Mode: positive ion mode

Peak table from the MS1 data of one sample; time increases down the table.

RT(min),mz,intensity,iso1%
17.74,668.621,1.0e1,-
17.75,273.167,3.3e1,-
17.75,592.583,3.1e1,-
17.75,634.883,1.6e1,-
17.76,527.415,9.1e0,-
17.77,604.589,3.1e1,-
17.77,660.635,2.9e1,-
17.77,339.354,2.4e1,-
17.77,534.509,1.4e1,-
17.77,551.546,1.4e1,-
17.79,593.593,2.4e1,-
17.81,683.645,2.1e1,-
17.81,659.623,1.6e1,-
17.83,422.797,4.2e1,-
17.83,447.814,3.9e1,-
17.83,176.971,2.2e1,-
17.83,229.862,1.6e1,-
17.84,112.963,5.0e1,-
17.84,163.992,3.6e1,-
17.84,297.906,2.6e1,-
17.85,139.963,4.2e1,-
17.86,109.024,1.7e1,-
17.87,283.921,2.5e1,-
17.87,130.013,1.9e1,-
17.88,254.916,4.9e1,-
17.88,443.757,1.1e1,-
17.89,163.996,2.6e1,-
17.89,434.728,2.1e1,-
17.90,137.990,1.9e1,-
17.90,321.899,1.3e1,-
17.91,201.006,4.3e1,-
17.91,463.720,1.4e1,-
17.92,117.939,3.0e1,-
17.92,167.990,1.2e1,-
17.92,100.012,1.1e1,-
17.93,110.522,3.8e1,-
17.93,146.976,2.4e1,-
17.93,127.459,2.1e1,-
17.93,131.971,2.0e1,-
17.93,153.992,1.7e1,-
